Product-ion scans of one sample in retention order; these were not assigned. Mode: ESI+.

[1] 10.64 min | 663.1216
mz,intensity
117.0973,4
389.2557,4
431.2828,4
433.2809,4
447.2966,5
491.3223,4
505.3384,5
563.3785,5
621.4207,5
663.1216,100

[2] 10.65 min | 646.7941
mz,intensity
117.0968,45
380.2504,46
389.2544,83
409.2715,60
438.2926,58
447.2971,100
467.3138,54
505.3381,86
563.3804,72
621.4210,82

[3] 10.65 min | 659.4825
mz,intensity
117.0972,76
389.2548,74
431.2841,74
433.2798,81
447.2970,100
491.3223,70
505.3378,74
563.3807,84
607.4055,70
621.4206,86

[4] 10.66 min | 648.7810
mz,intensity
380.2510,8
389.2552,12
409.2718,10
438.2935,11
447.2975,15
467.3141,9
505.3387,13
563.3798,12
621.4213,13
648.7811,100

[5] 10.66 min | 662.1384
mz,intensity
117.0974,72
389.2554,72
431.2845,63
433.2804,80
447.2963,100
491.3224,63
505.3391,84
563.3798,74
607.4067,67
621.4224,77

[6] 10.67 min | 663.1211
mz,intensity
117.0973,4
389.2542,4
431.2847,4
433.2813,4
447.2962,6
460.3046,4
505.3376,4
563.3798,4
621.4224,4
663.1216,100

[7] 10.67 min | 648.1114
mz,intensity
389.2548,8
409.2711,6
438.2916,6
447.2967,10
467.3125,6
496.3331,5
505.3376,8
563.3794,7
621.4209,8
648.1114,100

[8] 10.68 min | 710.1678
mz,intensity
117.0972,100
175.1387,79
389.2539,63
405.2511,57
447.2951,87
505.3365,63
563.3794,72
621.4207,66
679.4630,67
695.4575,63

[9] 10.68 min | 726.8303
mz,intensity
117.0971,7
389.2539,6
410.2602,6
439.2820,6
447.2964,8
468.3025,6
497.3250,6
621.4202,6
679.4609,7
726.8300,100

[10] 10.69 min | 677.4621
mz,intensity
117.0973,7
175.1383,5
389.2543,5
409.2720,5
447.2981,5
467.3126,5
505.3380,5
563.3800,5
621.4218,5
677.4617,100

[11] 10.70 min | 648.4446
mz,intensity
389.2543,7
409.2706,6
438.2911,6
447.2960,9
467.3116,6
496.3331,4
505.3365,7
563.3788,7
621.4197,8
648.4448,100

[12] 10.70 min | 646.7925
mz,intensity
117.0968,47
389.2543,80
409.2707,55
438.2908,58
447.2955,100
467.3117,49
496.3328,39
505.3367,81
563.3786,76
621.4200,83

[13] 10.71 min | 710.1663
mz,intensity
117.0968,100
175.1388,86
389.2545,62
447.2950,98
504.3304,61
505.3362,79
563.3770,67
621.4194,77
679.4611,77
695.4552,68

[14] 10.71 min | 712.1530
mz,intensity
117.0968,5
389.2540,6
447.2951,7
475.3085,7
504.3305,5
505.3354,6
563.3782,6
621.4189,6
679.4610,6
712.1532,100

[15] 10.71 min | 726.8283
mz,intensity
117.0964,7
389.2542,7
447.2932,8
467.3111,7
468.3025,8
497.3244,6
563.3777,6
621.4185,7
679.4633,7
726.8295,100

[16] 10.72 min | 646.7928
mz,intensity
117.0968,44
380.2494,39
389.2544,74
409.2703,49
438.2909,53
447.2955,100
467.3119,45
505.3371,81
563.3780,77
621.4200,78

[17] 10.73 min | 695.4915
mz,intensity
117.0966,100
175.1384,80
389.2552,73
419.2646,77
447.2954,98
477.3048,73
505.3349,78
563.3787,78
651.4305,74
679.4614,86

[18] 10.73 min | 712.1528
mz,intensity
117.0968,6
389.2546,6
417.2672,6
446.2886,6
447.2951,8
475.3104,6
504.3299,6
505.3341,7
621.4193,6
712.1533,100

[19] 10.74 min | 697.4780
mz,intensity
117.0973,6
409.2703,7
424.2762,7
447.2966,8
453.2958,7
482.3184,7
505.3378,6
511.3383,6
679.4631,7
697.4781,100

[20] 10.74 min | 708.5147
mz,intensity
117.0967,88
175.1377,72
389.2538,77
446.2885,75
447.2949,100
505.3359,81
563.3788,72
621.4189,81
679.4608,84
706.4736,87

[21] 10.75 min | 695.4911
mz,intensity
117.0969,97
175.1386,72
389.2552,69
447.2957,100
453.2979,73
505.3374,81
563.3785,73
621.4207,87
651.4312,75
679.4625,88

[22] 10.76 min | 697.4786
mz,intensity
117.0968,6
419.2641,6
424.2760,6
447.2967,8
453.2972,6
482.3178,6
505.3362,6
621.4189,6
679.4625,6
697.4781,100

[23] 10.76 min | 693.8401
mz,intensity
117.0968,100
175.1381,69
389.2540,76
447.2963,95
453.2984,73
482.3173,70
505.3373,88
563.3796,69
621.4194,75
679.4623,81

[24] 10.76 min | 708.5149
mz,intensity
117.0971,83
409.2707,71
446.2893,68
447.2951,91
475.3102,69
505.3364,84
621.4203,67
679.4617,74
706.1395,74
706.4772,100

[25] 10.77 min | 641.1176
mz,intensity
117.0968,61
175.1385,39
389.2543,67
409.2723,47
438.2919,43
447.2964,100
467.3123,43
505.3372,85
563.3784,66
621.4196,63

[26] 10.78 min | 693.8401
mz,intensity
117.0974,94
389.2543,73
419.2646,73
424.2764,69
447.2962,98
453.2969,80
482.3177,80
505.3369,72
563.3801,71
679.4633,100

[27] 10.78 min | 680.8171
mz,intensity
117.0969,71
431.2828,70
447.2966,72
505.3382,85
621.4209,66
665.4460,74
677.4595,93
677.7975,100
678.4562,88
678.7018,74

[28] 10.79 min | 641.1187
mz,intensity
117.0974,53
175.1381,39
389.2543,74
409.2717,42
438.2909,49
447.2963,100
467.3145,40
505.3371,81
563.3779,71
621.4208,65

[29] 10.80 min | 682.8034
mz,intensity
117.0973,8
389.2528,8
402.2652,7
409.2709,8
447.2971,9
505.3369,7
563.3806,7
621.4199,7
679.4619,7
682.8037,100

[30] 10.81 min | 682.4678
mz,intensity
117.0975,6
389.2558,5
433.2805,5
447.2951,6
489.3242,5
505.3366,5
621.4194,5
665.4462,5
679.4640,6
682.4687,100

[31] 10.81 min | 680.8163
mz,intensity
117.0970,87
389.2550,69
431.2839,71
433.2800,77
447.2963,100
491.3228,74
505.3381,83
563.3777,79
621.4227,80
665.4461,84

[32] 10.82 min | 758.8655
mz,intensity
117.0962,100
157.1276,55
175.1380,79
432.2722,50
447.2942,53
505.3362,52
737.5007,50
755.1760,69
755.5112,72
755.8430,60

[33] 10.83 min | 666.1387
mz,intensity
389.2528,39
447.2944,57
467.3116,39
505.3368,54
563.3754,44
621.4186,44
662.7841,58
663.1213,100
663.4529,57
663.7891,36

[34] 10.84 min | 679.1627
mz,intensity
117.0967,68
389.2540,76
431.2807,70
433.2795,77
447.2947,100
460.3035,71
505.3357,81
563.3769,74
621.4187,80
665.4450,76

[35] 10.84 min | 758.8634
mz,intensity
117.0963,100
157.1270,57
175.1371,76
447.2936,72
490.3145,56
505.3363,65
621.4158,64
679.4609,58
737.5022,86
755.5067,63

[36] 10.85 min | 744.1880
mz,intensity
117.0970,100
157.1278,58
175.1380,81
447.2920,54
468.3004,51
505.3355,54
621.4173,52
737.5049,55
740.8336,67
741.1686,62

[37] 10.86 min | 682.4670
mz,intensity
389.2536,4
431.2834,5
433.2793,4
447.2945,5
460.3039,5
505.3355,4
621.4200,4
665.4452,5
679.4609,5
682.4675,100

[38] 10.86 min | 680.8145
mz,intensity
117.0969,83
389.2543,81
433.2796,80
447.2957,100
491.3197,74
505.3356,91
549.3625,78
563.3770,76
621.4194,81
665.4459,84

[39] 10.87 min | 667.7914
mz,intensity
389.2531,8
409.2699,8
438.2912,8
447.2951,10
467.3105,7
496.3325,5
505.3372,8
563.3779,7
621.4197,8
667.7917,100

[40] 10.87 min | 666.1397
mz,intensity
117.0970,48
389.2536,74
409.2714,65
438.2913,67
447.2954,100
467.3119,56
496.3335,49
505.3373,85
563.3776,75
621.4197,87

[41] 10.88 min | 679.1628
mz,intensity
117.0970,78
389.2536,86
431.2818,88
433.2804,79
447.2956,100
460.3034,78
505.3356,80
563.3778,79
621.4195,80
665.4476,92

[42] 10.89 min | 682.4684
mz,intensity
389.2543,4
431.2836,4
447.2959,5
460.3052,4
489.3249,4
505.3375,4
621.4205,4
665.4473,4
679.4622,5
682.4687,100

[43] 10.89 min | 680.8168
mz,intensity
117.0969,86
389.2553,78
433.2805,81
447.2962,100
460.3061,79
489.3257,72
505.3368,91
563.3787,79
621.4196,89
665.4458,87

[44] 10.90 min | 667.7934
mz,intensity
389.2550,7
409.2710,8
438.2918,7
447.2960,9
467.3128,7
496.3339,5
505.3368,8
563.3800,6
621.4208,8
667.7933,100

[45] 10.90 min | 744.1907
mz,intensity
117.0971,100
175.1387,69
439.2836,50
447.2961,78
468.3039,61
505.3380,54
563.3777,58
621.4211,53
679.4633,59
737.5056,55

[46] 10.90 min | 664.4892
mz,intensity
380.2498,51
389.2544,71
409.2705,75
438.2918,70
447.2957,100
467.3131,69
496.3333,54
505.3378,83
563.3802,73
621.4202,84

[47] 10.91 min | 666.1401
mz,intensity
117.0968,51
389.2542,66
409.2697,56
438.2912,65
447.2953,100
467.3117,53
496.3326,47
505.3365,85
563.3777,74
621.4199,84

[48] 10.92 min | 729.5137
mz,intensity
117.0971,100
175.1380,78
389.2544,67
446.2901,69
447.2953,81
475.3094,60
505.3361,87
563.3782,72
621.4189,69
679.4619,73

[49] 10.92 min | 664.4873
mz,intensity
117.0968,50
389.2540,73
409.2710,64
438.2914,71
447.2958,100
467.3116,69
496.3337,49
505.3369,81
563.3790,78
621.4200,86

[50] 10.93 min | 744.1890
mz,intensity
117.0966,100
175.1376,81
389.2547,62
439.2820,65
447.2950,82
505.3370,61
621.4182,61
679.4620,77
737.5021,81
740.4922,64

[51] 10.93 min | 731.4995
mz,intensity
117.0970,6
389.2539,6
438.2913,6
446.2892,6
447.2962,6
475.3083,6
505.3358,6
621.4188,6
679.4615,6
731.5007,100

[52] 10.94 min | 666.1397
mz,intensity
117.0967,53
389.2538,75
409.2702,65
438.2906,65
447.2955,100
467.3122,64
496.3329,52
505.3366,86
563.3777,83
621.4193,87

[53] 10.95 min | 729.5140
mz,intensity
117.0971,100
157.1272,68
175.1380,97
389.2539,74
447.2937,98
475.3087,74
505.3359,80
563.3800,80
621.4211,85
679.4594,87

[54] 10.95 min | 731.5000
mz,intensity
389.2542,5
446.2884,7
447.2950,7
475.3089,6
504.3290,6
505.3367,5
563.3765,5
621.4199,5
679.4628,6
731.5008,100

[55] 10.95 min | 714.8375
mz,intensity
117.0967,100
175.1386,77
419.2647,76
424.2743,82
447.2961,89
505.3378,76
621.4193,78
679.4614,75
709.4732,78
711.8199,78

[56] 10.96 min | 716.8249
mz,intensity
117.0972,7
424.2754,7
447.2953,7
453.2958,8
482.3172,8
505.3360,6
511.3399,6
679.4620,7
709.4715,6
716.8252,100

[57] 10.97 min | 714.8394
mz,intensity
117.0969,97
175.1379,74
419.2646,72
447.2969,100
453.2954,73
505.3374,79
563.3811,70
651.4314,72
679.4651,86
709.4719,82

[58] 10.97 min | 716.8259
mz,intensity
117.0970,6
409.2715,6
424.2771,7
438.2923,7
447.2960,7
453.2977,7
482.3186,7
563.3784,6
679.4620,6
716.8265,100

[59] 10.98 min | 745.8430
mz,intensity
438.2914,5
439.2848,5
447.2948,6
468.3036,6
497.3253,6
505.3385,5
621.4222,5
679.4612,5
737.5062,5
745.8432,100

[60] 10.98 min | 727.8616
mz,intensity
117.0969,100
175.1385,81
409.2716,76
446.2903,86
447.2949,94
475.3088,88
504.3328,90
505.3371,81
563.3773,76
679.4619,84

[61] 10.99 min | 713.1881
mz,intensity
117.0970,100
389.2557,79
424.2760,82
438.2917,79
447.2971,82
453.2970,83
482.3177,82
505.3370,82
679.4645,86
709.4750,79

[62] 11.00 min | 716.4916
mz,intensity
117.0971,5
424.2765,4
447.2956,5
453.2974,5
482.3188,5
505.3363,4
621.4208,4
679.4629,5
709.4728,4
716.4919,100

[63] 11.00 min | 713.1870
mz,intensity
117.0970,100
175.1385,85
409.2719,87
424.2768,85
447.2971,95
453.2970,94
482.3181,89
511.3383,85
621.4192,85
679.4622,94

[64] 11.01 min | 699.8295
mz,intensity
175.1386,58
389.2557,50
447.2971,63
505.3375,58
563.3795,52
621.4200,51
665.4454,52
696.8094,87
697.1448,100
697.4788,84

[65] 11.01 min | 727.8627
mz,intensity
117.0969,100
409.2712,70
446.2888,77
447.2946,87
504.3313,73
505.3362,77
563.3787,71
621.4210,70
701.8162,90
725.8221,72

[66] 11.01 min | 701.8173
mz,intensity
117.0969,6
409.2711,5
431.2844,5
438.2932,5
447.2970,6
460.3055,5
505.3380,5
563.3779,5
679.4623,5
701.8173,100

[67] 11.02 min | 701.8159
mz,intensity
117.0971,6
431.2840,5
447.2968,6
460.3046,6
489.3261,6
505.3370,5
621.4211,5
665.4467,5
679.4611,6
701.8164,100

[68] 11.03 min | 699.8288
mz,intensity
117.0968,92
175.1382,81
433.2821,85
438.2938,74
447.2950,100
505.3359,84
621.4214,83
665.4477,78
679.4625,94
697.1438,76

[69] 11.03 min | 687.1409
mz,intensity
438.2929,12
447.2963,11
467.3114,10
505.3392,8
667.4583,40
667.7919,41
668.1298,23
668.4615,8
679.4620,9
687.1399,100

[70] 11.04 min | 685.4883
mz,intensity
447.2977,11
667.4576,21
667.7933,20
668.1265,10
682.1345,63
682.2059,11
682.4677,100
682.8036,61
683.1372,28
683.4738,12

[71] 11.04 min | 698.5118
mz,intensity
117.0971,100
389.2550,89
409.2711,86
431.2838,89
438.2917,84
447.2956,99
460.3034,86
505.3376,85
563.3780,87
679.4642,97

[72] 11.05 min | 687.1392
mz,intensity
389.2544,9
409.2709,8
438.2917,10
447.2966,11
467.3117,9
667.4581,21
667.7919,21
668.1274,11
679.4606,10
687.1403,100

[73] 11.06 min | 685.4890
mz,intensity
447.2947,23
467.3129,19
563.3791,19
667.4573,30
667.7913,21
679.4613,21
682.1335,55
682.4668,100
682.8002,57
683.1368,27

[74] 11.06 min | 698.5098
mz,intensity
117.0969,80
389.2538,82
431.2835,84
433.2806,78
438.2924,81
447.2955,100
460.3047,89
563.3792,80
621.4190,81
679.4624,85

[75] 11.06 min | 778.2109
mz,intensity
115.0816,48
117.0967,100
133.0913,47
175.1377,79
233.1792,52
447.2951,54
461.2961,48
490.3153,48
679.4606,58
774.8563,59

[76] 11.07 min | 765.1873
mz,intensity
99.0865,4
117.0970,6
157.1285,4
175.1391,4
439.2830,4
526.3471,4
716.1569,4
716.4929,4
737.5043,4
765.1888,100

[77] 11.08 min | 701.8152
mz,intensity
117.0968,4
431.2821,5
438.2918,4
447.2963,5
460.3040,4
489.3248,4
505.3364,4
621.4201,4
679.4630,5
701.8159,100

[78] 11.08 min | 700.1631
mz,intensity
117.0967,100
431.2826,75
433.2802,80
438.2909,82
447.2957,98
489.3236,76
563.3785,78
621.4197,75
665.4442,81
679.4601,82

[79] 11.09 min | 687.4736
mz,intensity
389.2543,11
409.2701,13
438.2924,12
447.2947,15
467.3131,13
505.3370,11
563.3789,11
621.4201,11
679.4626,12
687.4743,100

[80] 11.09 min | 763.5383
mz,intensity
99.0868,57
117.0969,100
157.1279,76
175.1384,87
447.2959,74
468.3033,59
497.3261,55
563.3805,57
760.1838,59
760.5227,66

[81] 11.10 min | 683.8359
mz,intensity
389.2547,85
409.2703,86
438.2911,87
447.2971,100
467.3122,76
505.3379,79
563.3786,79
621.4203,86
679.4622,95
682.1336,76

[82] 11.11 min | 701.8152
mz,intensity
117.0968,4
431.2843,4
433.2801,4
438.2917,4
447.2954,5
460.3042,4
489.3233,4
563.3778,4
679.4626,4
701.8156,100

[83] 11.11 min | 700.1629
mz,intensity
117.0968,86
389.2535,76
431.2832,83
433.2798,78
447.2963,92
460.3043,89
505.3377,80
621.4213,78
665.4478,82
679.4613,100

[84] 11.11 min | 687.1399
mz,intensity
389.2547,7
409.2704,7
438.2913,8
447.2954,9
467.3124,7
505.3358,7
563.3790,6
621.4208,7
679.4636,7
687.1401,100

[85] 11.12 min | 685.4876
mz,intensity
117.0970,60
389.2538,77
409.2704,63
438.2914,77
447.2965,100
467.3132,67
505.3371,81
563.3780,77
621.4208,79
679.4619,93

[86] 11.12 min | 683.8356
mz,intensity
389.2541,77
409.2715,79
438.2914,91
447.2953,97
467.3114,77
496.3336,76
505.3372,86
563.3784,72
621.4203,88
679.4622,100

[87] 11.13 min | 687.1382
mz,intensity
389.2536,7
409.2690,7
438.2901,8
447.2936,8
467.3114,7
505.3352,7
563.3764,7
621.4185,7
679.4603,8
687.1382,100

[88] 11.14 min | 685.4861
mz,intensity
117.0965,59
389.2533,73
409.2699,66
438.2901,75
447.2948,100
467.3116,65
505.3358,80
563.3782,69
621.4182,77
679.4603,98

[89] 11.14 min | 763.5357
mz,intensity
117.0967,100
175.1379,84
439.2804,51
447.2934,52
497.3222,47
505.3338,51
526.3424,50
621.4184,50
679.4595,52
737.5004,55

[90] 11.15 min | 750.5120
mz,intensity
117.0968,5
409.2696,4
438.2898,4
446.2880,4
447.2938,4
475.3098,4
504.3289,4
505.3376,4
679.4609,4
750.5121,100

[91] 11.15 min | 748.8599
mz,intensity
117.0972,100
175.1374,80
447.2955,69
475.3094,67
504.3289,71
563.3753,67
621.4185,59
679.4606,69
737.5015,90
745.8400,61

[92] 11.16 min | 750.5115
mz,intensity
117.0965,4
389.2543,4
446.2896,4
447.2933,4
475.3087,5
505.3344,4
621.4174,4
679.4615,4
737.5016,4
750.5120,100

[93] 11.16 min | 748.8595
mz,intensity
117.0960,100
175.1378,97
447.2924,83
475.3081,95
504.3281,77
505.3342,90
563.3757,76
621.4173,85
679.4621,85
737.5016,79

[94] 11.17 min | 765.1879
mz,intensity
117.0967,5
410.2604,4
447.2932,4
467.3113,5
468.3005,5
497.3210,5
526.3459,4
679.4593,4
737.5004,5
765.1872,100

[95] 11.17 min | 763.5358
mz,intensity
117.0963,100
175.1382,84
389.2545,65
438.2906,65
447.2940,67
497.3216,75
505.3372,74
621.4186,67
681.4404,65
737.5023,86

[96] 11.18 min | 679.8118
mz,intensity
117.0964,75
175.1376,54
389.2539,73
409.2700,48
438.2899,57
447.2956,100
467.3117,60
505.3365,80
563.3779,77
621.4190,73

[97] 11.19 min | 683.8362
mz,intensity
389.2545,75
409.2703,81
438.2914,88
447.2956,100
467.3115,80
496.3338,70
505.3376,85
563.3790,81
621.4214,88
679.4623,98

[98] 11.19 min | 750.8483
mz,intensity
117.0966,5
438.2916,5
446.2888,6
447.2937,6
467.3118,6
475.3089,6
504.3308,5
533.3506,5
737.5019,5
750.8483,100

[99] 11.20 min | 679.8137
mz,intensity
117.0971,72
175.1384,62
389.2545,71
409.2713,55
438.2904,65
447.2963,100
467.3139,57
505.3374,89
563.3792,75
621.4199,72

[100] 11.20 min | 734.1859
mz,intensity
117.0968,92
175.1382,77
419.2637,69
447.2938,79
453.2961,82
482.3184,73
511.3392,70
679.4595,67
686.8057,100
687.1392,90

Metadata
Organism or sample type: Mus musculus
Instrument: impact
Preparation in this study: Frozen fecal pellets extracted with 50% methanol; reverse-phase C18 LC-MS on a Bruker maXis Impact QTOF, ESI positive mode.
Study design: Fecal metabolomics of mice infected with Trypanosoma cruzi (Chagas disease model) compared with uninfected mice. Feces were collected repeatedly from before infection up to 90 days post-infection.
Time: day 10 post-infection
Health: healthy
Method: LC-MS C18 positive ESI, maXis Impact
Extract: 50% methanol
Infection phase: post
Material: feces
Latitude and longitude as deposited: 32.84 N, 117.26 W
Treatment: uninfected control
Tags: Chagas, fecal, Trypanosoma cruzi
